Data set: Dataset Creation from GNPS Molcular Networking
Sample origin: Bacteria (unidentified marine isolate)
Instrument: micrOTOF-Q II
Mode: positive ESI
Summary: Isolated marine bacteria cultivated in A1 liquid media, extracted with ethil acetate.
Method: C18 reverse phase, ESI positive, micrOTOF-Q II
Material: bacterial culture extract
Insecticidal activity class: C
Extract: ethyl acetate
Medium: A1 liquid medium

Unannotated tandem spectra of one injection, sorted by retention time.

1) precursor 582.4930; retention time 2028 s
117.091 [18]
301.273 [555]
302.278 [128]
303.279 [17]
319.277 [46]
359.312 [126]
360.321 [20]
377.316 [20]
417.359 [25]
582.492 [1000]

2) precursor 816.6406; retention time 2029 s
130.161 [125]
277.708 [310]
279.706 [115]
298.146 [127]
301.274 [155]
314.239 [123]
462.828 [127]
736.475 [153]
783.573 [183]
816.639 [1000]

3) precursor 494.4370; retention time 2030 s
111.113 [241]
128.155 [268]
265.038 [227]
285.272 [1000]
286.284 [486]
343.325 [648]
455.126 [296]
466.322 [255]
478.252 [287]
492.481 [245]

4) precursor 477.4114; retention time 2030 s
99.078 [616]
103.069 [414]
147.114 [424]
267.154 [434]
271.234 [515]
283.250 [1000]
334.174 [424]
347.005 [434]
347.164 [485]
475.329 [616]

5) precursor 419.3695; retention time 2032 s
93.063 [756]
106.078 [513]
271.967 [577]
295.195 [500]
311.311 [615]
317.207 [526]
363.218 [756]
364.233 [474]
417.323 [1000]
419.367 [974]

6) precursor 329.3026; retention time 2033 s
116.049 [709]
151.011 [215]
250.216 [456]
252.131 [608]
263.107 [481]
287.096 [405]
312.176 [1000]
327.348 [456]

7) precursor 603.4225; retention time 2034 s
270.698 [17]
282.290 [16]
287.991 [18]
307.263 [25]
338.716 [16]
346.064 [16]
600.443 [19]
600.737 [21]
601.448 [57]
603.420 [1000]

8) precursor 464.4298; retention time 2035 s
116.982 [242]
260.100 [160]
271.263 [320]
380.139 [188]
420.096 [188]
424.141 [246]
460.172 [1000]
461.156 [164]
462.164 [299]
462.345 [271]

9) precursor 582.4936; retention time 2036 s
111.118 [20]
117.087 [26]
301.273 [637]
302.275 [132]
303.280 [20]
319.286 [29]
359.315 [134]
360.315 [26]
417.357 [27]
582.493 [1000]

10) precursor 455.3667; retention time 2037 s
95.078 [20]
104.107 [19]
109.111 [24]
123.108 [18]
277.098 [18]
316.319 [21]
438.322 [18]
442.351 [27]
453.364 [22]
455.370 [1000]

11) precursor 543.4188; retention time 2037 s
289.156 [23]
295.090 [18]
303.130 [14]
356.320 [13]
398.810 [16]
437.427 [16]
454.216 [12]
540.457 [16]
541.375 [20]
543.422 [1000]

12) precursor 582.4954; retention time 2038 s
97.097 [25]
111.116 [24]
117.090 [47]
301.273 [632]
302.276 [117]
319.281 [47]
359.312 [136]
360.316 [26]
417.360 [20]
582.493 [1000]

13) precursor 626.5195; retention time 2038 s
117.091 [18]
285.280 [103]
286.284 [23]
323.207 [15]
329.303 [89]
330.306 [15]
373.330 [23]
479.388 [21]
519.435 [17]
626.518 [1000]

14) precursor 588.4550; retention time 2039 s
308.292 [25]
586.491 [19]
586.906 [16]
588.451 [1000]

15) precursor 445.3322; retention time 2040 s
297.263 [103]
311.051 [54]
331.243 [59]
332.243 [57]
381.345 [58]
387.252 [106]
428.361 [55]
429.309 [57]
442.352 [274]
443.357 [1000]

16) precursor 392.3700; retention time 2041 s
111.113 [494]
121.025 [176]
131.112 [335]
281.189 [188]
285.280 [1000]
343.325 [912]
344.316 [167]
375.351 [569]
376.340 [226]
377.316 [239]

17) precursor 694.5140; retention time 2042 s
117.085 [390]
273.183 [831]
291.221 [1000]
309.273 [502]
349.253 [497]
372.155 [400]
445.268 [374]
447.298 [467]
679.477 [508]
680.487 [395]

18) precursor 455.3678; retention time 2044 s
275.039 [7]
298.039 [6]
323.215 [7]
375.192 [7]
395.409 [7]
428.345 [7]
452.676 [6]
453.353 [159]
453.554 [6]
455.370 [1000]

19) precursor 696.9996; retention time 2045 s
117.090 [1000]
291.225 [452]
302.200 [417]
309.258 [734]
311.305 [520]
331.216 [456]
389.258 [452]
621.427 [504]
679.451 [437]
694.500 [460]

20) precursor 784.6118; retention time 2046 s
287.136 [78]
290.716 [83]
298.182 [77]
303.188 [80]
306.733 [99]
398.346 [85]
419.262 [77]
767.602 [232]
768.608 [170]
784.615 [1000]

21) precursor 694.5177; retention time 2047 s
309.272 [1000]
349.254 [587]
387.227 [629]
389.251 [760]
407.289 [970]
408.308 [641]
465.340 [802]
487.315 [617]
621.408 [898]
679.474 [922]

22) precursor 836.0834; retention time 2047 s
252.168 [869]
269.274 [968]
291.197 [951]
317.745 [705]
331.197 [820]
351.250 [771]
386.364 [1000]
425.318 [771]
675.524 [754]
755.048 [803]

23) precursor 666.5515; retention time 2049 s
145.121 [945]
283.267 [489]
289.240 [1000]
311.297 [922]
341.250 [558]
361.297 [484]
649.524 [631]
653.529 [958]
663.471 [903]
664.471 [853]

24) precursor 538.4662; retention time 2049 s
89.056 [81]
282.288 [79]
299.301 [55]
315.291 [794]
316.286 [241]
327.198 [98]
373.333 [107]
374.329 [81]
536.587 [135]
538.467 [1000]

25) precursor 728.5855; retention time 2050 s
117.087 [17]
292.713 [24]
301.271 [104]
302.286 [21]
411.361 [19]
447.359 [21]
685.436 [23]
725.458 [19]
726.560 [30]
728.587 [1000]

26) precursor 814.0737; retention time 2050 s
276.148 [474]
303.698 [422]
341.343 [1000]
356.770 [474]
361.216 [466]
391.181 [422]
436.209 [457]
569.317 [595]
712.464 [535]
789.450 [431]

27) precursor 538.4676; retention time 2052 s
111.113 [35]
131.106 [107]
257.255 [37]
275.256 [42]
315.288 [929]
316.290 [138]
333.292 [50]
373.326 [184]
521.439 [41]
538.466 [1000]

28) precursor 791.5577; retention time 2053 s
111.119 [138]
133.081 [177]
309.200 [165]
341.352 [294]
356.228 [115]
377.208 [160]
419.226 [144]
783.036 [183]
784.028 [209]
791.557 [1000]

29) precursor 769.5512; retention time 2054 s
295.694 [141]
297.317 [170]
309.189 [157]
341.335 [237]
385.366 [201]
761.035 [320]
761.538 [481]
762.044 [139]
767.505 [153]
769.546 [1000]

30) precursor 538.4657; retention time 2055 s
111.118 [27]
131.106 [118]
257.247 [102]
275.255 [39]
315.288 [1000]
316.292 [159]
333.297 [38]
373.333 [130]
374.335 [39]
538.467 [838]

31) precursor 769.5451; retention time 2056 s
117.087 [157]
309.200 [192]
341.341 [190]
342.344 [122]
355.789 [199]
377.211 [144]
385.361 [218]
761.028 [343]
761.533 [223]
769.540 [1000]

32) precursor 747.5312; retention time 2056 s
133.085 [140]
341.340 [291]
377.801 [109]
385.358 [129]
386.359 [115]
739.026 [290]
739.518 [225]
744.576 [170]
745.576 [200]
747.535 [1000]

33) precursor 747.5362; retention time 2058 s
133.085 [311]
297.308 [168]
341.340 [238]
355.788 [239]
612.890 [160]
739.016 [237]
739.512 [172]
740.017 [168]
745.566 [189]
747.535 [1000]

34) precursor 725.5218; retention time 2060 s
117.094 [169]
133.084 [266]
301.274 [348]
341.344 [302]
342.340 [148]
407.329 [197]
590.874 [171]
717.014 [253]
717.512 [148]
725.514 [1000]

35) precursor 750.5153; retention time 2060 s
298.172 [198]
341.339 [223]
385.364 [173]
739.017 [220]
739.508 [250]
740.024 [174]
747.537 [287]
748.030 [1000]
748.541 [356]
750.512 [830]

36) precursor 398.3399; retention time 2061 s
98.092 [105]
132.104 [53]
144.049 [41]
188.203 [63]
295.191 [72]
313.231 [63]
326.173 [47]
338.365 [51]
339.981 [42]
398.337 [1000]

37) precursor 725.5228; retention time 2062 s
117.090 [175]
133.086 [182]
265.160 [140]
297.319 [140]
301.271 [136]
341.340 [394]
385.369 [181]
717.008 [165]
717.505 [212]
725.515 [1000]

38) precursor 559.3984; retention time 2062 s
135.111 [9]
193.846 [8]
371.220 [9]
377.256 [8]
402.131 [10]
540.424 [9]
543.399 [10]
551.924 [9]
557.432 [39]
559.394 [1000]

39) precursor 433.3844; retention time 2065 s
95.086 [636]
108.107 [623]
109.063 [571]
117.075 [532]
147.095 [688]
283.258 [675]
378.282 [636]
390.790 [506]
393.340 [1000]
416.254 [662]

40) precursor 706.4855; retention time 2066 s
133.086 [476]
341.341 [466]
358.267 [421]
695.489 [548]
695.996 [372]
697.457 [362]
703.502 [370]
704.005 [795]
704.521 [408]
706.488 [1000]

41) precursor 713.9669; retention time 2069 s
273.192 [644]
317.220 [373]
322.240 [373]
331.206 [893]
341.339 [373]
346.242 [424]
346.731 [424]
388.271 [407]
433.242 [373]
713.960 [1000]

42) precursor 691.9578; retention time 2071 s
117.087 [29]
291.213 [51]
689.516 [1000]

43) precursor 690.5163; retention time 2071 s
291.212 [31]
292.715 [23]
295.201 [41]
324.226 [26]
367.281 [29]
385.365 [27]
687.552 [35]
688.541 [35]
689.011 [23]
690.519 [1000]

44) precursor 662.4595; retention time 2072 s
117.091 [374]
133.083 [790]
314.241 [345]
341.335 [1000]
358.264 [652]
377.214 [343]
385.363 [593]
421.227 [379]
651.466 [424]
657.368 [388]

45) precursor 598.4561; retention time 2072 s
97.064 [325]
271.252 [278]
273.213 [261]
329.303 [1000]
371.231 [432]
387.339 [265]
415.244 [235]
482.353 [333]
595.473 [252]
596.450 [282]

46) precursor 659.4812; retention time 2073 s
133.082 [826]
265.157 [771]
336.264 [380]
341.344 [1000]
353.209 [446]
355.792 [448]
385.367 [771]
650.971 [785]
651.461 [576]
659.481 [944]

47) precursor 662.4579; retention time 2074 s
133.082 [679]
254.145 [522]
333.193 [528]
341.334 [592]
342.349 [506]
377.207 [637]
385.364 [1000]
421.237 [662]
657.357 [525]
660.467 [428]

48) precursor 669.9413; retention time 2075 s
273.186 [555]
284.136 [983]
311.243 [613]
325.307 [655]
341.345 [697]
344.239 [639]
353.211 [1000]
385.372 [622]
389.211 [580]
459.281 [882]

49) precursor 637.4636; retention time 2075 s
117.088 [439]
130.159 [1000]
133.084 [715]
265.174 [333]
297.303 [394]
341.342 [587]
353.214 [630]
385.373 [533]
399.819 [276]
573.359 [316]

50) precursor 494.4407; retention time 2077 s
111.121 [116]
131.104 [57]
285.279 [306]
329.303 [1000]
330.304 [161]
347.312 [49]
387.344 [192]
388.355 [76]
477.412 [54]
494.442 [499]

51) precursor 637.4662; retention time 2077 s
133.087 [574]
254.140 [497]
309.199 [467]
333.188 [485]
341.338 [893]
342.352 [432]
377.215 [527]
385.363 [1000]
397.240 [535]
637.474 [552]

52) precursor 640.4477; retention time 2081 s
133.080 [851]
254.141 [602]
301.274 [1000]
314.240 [447]
336.255 [398]
341.338 [795]
359.315 [591]
377.213 [499]
385.365 [781]
629.446 [551]

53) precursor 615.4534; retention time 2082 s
133.087 [888]
265.164 [460]
309.190 [528]
341.340 [960]
342.340 [510]
353.214 [532]
377.211 [606]
385.369 [648]
613.353 [532]
615.445 [1000]

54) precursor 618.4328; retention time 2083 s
133.085 [1000]
276.152 [418]
341.340 [718]
342.343 [426]
377.213 [316]
385.364 [908]
421.249 [498]
609.424 [378]
613.345 [403]
618.437 [383]

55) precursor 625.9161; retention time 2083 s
262.127 [487]
285.272 [451]
320.109 [478]
385.369 [531]
415.253 [575]
485.334 [557]
585.309 [460]
586.418 [1000]
617.417 [628]
623.504 [646]

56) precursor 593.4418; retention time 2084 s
265.159 [743]
309.191 [965]
327.197 [737]
341.339 [906]
353.225 [1000]
385.372 [836]
441.316 [836]
459.274 [877]
564.336 [614]
591.389 [936]

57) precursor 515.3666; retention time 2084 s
87.038 [19]
130.008 [19]
284.154 [24]
431.133 [28]
461.303 [20]
476.123 [20]
495.386 [34]
499.376 [21]
513.410 [368]
515.368 [1000]

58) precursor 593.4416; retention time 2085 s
117.084 [478]
133.093 [623]
309.192 [874]
333.193 [461]
341.337 [1000]
353.218 [478]
377.215 [529]
385.363 [629]
525.289 [326]
591.387 [613]

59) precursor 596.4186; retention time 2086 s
117.087 [563]
133.087 [946]
333.185 [491]
341.335 [1000]
377.219 [588]
419.228 [570]
463.254 [495]
465.259 [502]
569.304 [985]
579.458 [549]

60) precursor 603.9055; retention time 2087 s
117.091 [170]
130.161 [404]
284.137 [281]
331.201 [222]
341.335 [310]
371.253 [214]
385.345 [184]
429.266 [208]
584.464 [184]
601.463 [1000]

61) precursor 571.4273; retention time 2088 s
133.083 [949]
309.191 [447]
341.343 [1000]
353.223 [655]
371.225 [762]
377.211 [575]
385.374 [809]
503.301 [455]
564.372 [553]
569.318 [506]

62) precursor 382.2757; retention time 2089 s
99.024 [22]
126.034 [176]
127.034 [5]
128.026 [15]
382.278 [1000]

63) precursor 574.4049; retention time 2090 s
133.082 [1000]
297.309 [557]
309.188 [475]
333.189 [349]
341.347 [369]
377.207 [522]
397.243 [352]
421.243 [390]
481.261 [408]
569.324 [393]

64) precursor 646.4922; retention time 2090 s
130.048 [20]
309.198 [16]
369.330 [17]
459.277 [15]
460.273 [17]
497.378 [17]
643.606 [18]
644.469 [30]
644.854 [18]
646.495 [1000]

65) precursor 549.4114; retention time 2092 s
133.093 [179]
298.347 [1000]
333.191 [242]
341.333 [324]
371.230 [167]
461.295 [140]
503.304 [152]
535.445 [152]
546.409 [200]
547.387 [261]

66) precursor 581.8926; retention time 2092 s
111.113 [107]
262.125 [154]
298.314 [118]
309.213 [145]
353.205 [166]
397.252 [131]
441.302 [193]
578.655 [167]
579.516 [111]
579.663 [1000]

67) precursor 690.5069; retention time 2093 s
258.183 [623]
280.192 [651]
287.200 [623]
302.207 [651]
309.205 [966]
324.217 [1000]
324.719 [774]
353.233 [856]
472.307 [664]
657.479 [637]

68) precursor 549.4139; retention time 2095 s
117.091 [489]
133.084 [1000]
285.286 [423]
297.319 [646]
298.354 [727]
309.193 [412]
385.371 [427]
406.241 [473]
529.343 [446]
547.352 [842]

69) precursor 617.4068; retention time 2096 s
133.079 [24]
262.095 [24]
273.165 [24]
276.097 [22]
374.211 [45]
375.218 [34]
377.215 [23]
459.270 [24]
505.295 [22]
617.408 [1000]

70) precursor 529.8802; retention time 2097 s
105.077 [215]
377.208 [1000]
421.225 [280]
435.230 [215]
437.283 [215]
441.275 [287]
481.252 [379]
485.335 [306]
503.315 [333]
525.285 [433]

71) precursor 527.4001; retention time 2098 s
133.090 [522]
327.196 [673]
333.183 [686]
353.220 [503]
377.205 [723]
385.354 [1000]
435.231 [629]
513.360 [516]
525.366 [780]
525.480 [654]

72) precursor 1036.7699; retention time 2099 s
117.085 [10]
125.105 [12]
133.083 [16]
297.309 [12]
353.227 [15]
554.368 [10]
626.941 [10]
795.682 [10]
1019.724 [33]
1036.769 [1000]

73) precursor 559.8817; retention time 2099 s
102.125 [73]
130.160 [86]
265.114 [52]
284.166 [39]
373.720 [53]
379.340 [41]
398.242 [43]
476.119 [42]
557.191 [53]
557.440 [1000]

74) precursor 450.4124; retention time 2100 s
111.114 [50]
129.086 [44]
131.108 [100]
269.240 [69]
285.276 [1000]
286.282 [163]
343.319 [808]
344.324 [199]
433.381 [100]
450.408 [108]

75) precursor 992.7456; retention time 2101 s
111.123 [32]
117.084 [64]
133.082 [69]
350.345 [34]
922.821 [56]
975.705 [65]
975.917 [37]
976.743 [34]
978.778 [33]
992.742 [1000]

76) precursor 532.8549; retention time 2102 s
324.821 [261]
358.296 [245]
375.194 [286]
413.292 [257]
465.251 [320]
489.784 [328]
523.270 [270]
525.321 [270]
530.436 [265]
532.854 [1000]

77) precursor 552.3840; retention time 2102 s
296.319 [43]
298.344 [57]
299.328 [34]
341.351 [47]
377.272 [34]
503.309 [64]
535.464 [50]
536.455 [42]
550.622 [1000]
550.805 [53]

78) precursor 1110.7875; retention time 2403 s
158.963 [97]
430.914 [1000]
431.909 [91]
471.934 [32]
566.889 [305]
702.864 [249]
703.857 [36]
838.839 [448]
839.843 [86]
974.807 [75]

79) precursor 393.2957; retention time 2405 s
105.065 [54]
297.230 [52]
301.139 [101]
316.162 [48]
321.250 [52]
339.239 [48]
351.251 [42]
355.294 [53]
391.315 [40]
393.297 [1000]

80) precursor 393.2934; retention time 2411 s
103.053 [552]
150.021 [552]
151.091 [687]
211.809 [597]
257.116 [537]
258.076 [493]
281.169 [1000]
308.981 [567]
350.986 [642]
356.281 [552]

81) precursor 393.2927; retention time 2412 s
107.042 [1000]
149.018 [666]
150.024 [730]
261.146 [698]
295.006 [508]
339.277 [524]
346.257 [524]
359.237 [524]
391.108 [571]
391.263 [651]

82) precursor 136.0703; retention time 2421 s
91.050 [1000]
92.056 [295]
93.063 [80]
120.090 [153]

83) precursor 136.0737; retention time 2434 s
91.047 [1000]
91.435 [26]
92.052 [119]
93.097 [66]
113.553 [60]

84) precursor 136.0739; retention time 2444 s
90.931 [167]
91.050 [950]
91.887 [75]
92.053 [1000]
118.064 [408]

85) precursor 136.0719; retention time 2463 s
91.049 [1000]
92.048 [138]

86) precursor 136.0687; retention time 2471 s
90.994 [96]
91.050 [1000]
92.060 [548]
93.130 [110]
110.061 [336]

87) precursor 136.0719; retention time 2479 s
90.989 [40]
91.053 [1000]
91.254 [80]
92.052 [210]
97.563 [91]
98.280 [278]
100.247 [51]

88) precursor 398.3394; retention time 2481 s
98.099 [180]
118.079 [91]
265.111 [58]
274.026 [84]
295.231 [91]
299.158 [84]
375.904 [101]
379.210 [67]
380.233 [98]
398.342 [1000]

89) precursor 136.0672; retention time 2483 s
91.051 [1000]
92.050 [339]
98.893 [40]
119.067 [115]

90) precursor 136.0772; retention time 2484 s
61.437 [272]
90.633 [30]
91.047 [1000]
91.434 [94]
92.057 [183]
92.562 [84]
93.691 [35]
97.515 [35]
104.261 [49]
107.629 [134]

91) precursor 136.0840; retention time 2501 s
89.029 [128]
91.049 [1000]
92.050 [181]
92.962 [26]

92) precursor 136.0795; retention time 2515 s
89.936 [155]
91.050 [1000]
92.052 [120]
118.062 [144]

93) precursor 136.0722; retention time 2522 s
90.936 [137]
90.984 [103]
91.049 [1000]
92.052 [191]

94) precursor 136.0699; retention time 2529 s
70.104 [113]
91.052 [1000]
91.231 [28]
92.051 [193]

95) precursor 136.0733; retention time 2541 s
90.709 [84]
91.051 [1000]
91.272 [66]
91.450 [126]
92.051 [347]
92.450 [102]
120.815 [132]

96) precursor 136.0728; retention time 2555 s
91.048 [1000]
91.913 [48]
92.053 [556]
120.897 [30]

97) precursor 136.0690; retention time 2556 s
91.049 [1000]
91.975 [55]
92.048 [312]
92.408 [29]

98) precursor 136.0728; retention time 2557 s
91.054 [1000]
91.434 [131]
91.929 [120]
92.051 [491]
95.273 [57]
101.557 [63]

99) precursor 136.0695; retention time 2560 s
86.013 [115]
91.051 [1000]
91.166 [40]
92.051 [133]
96.475 [20]

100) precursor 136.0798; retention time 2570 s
90.941 [70]
91.051 [1000]
92.053 [298]
99.956 [35]
110.057 [167]
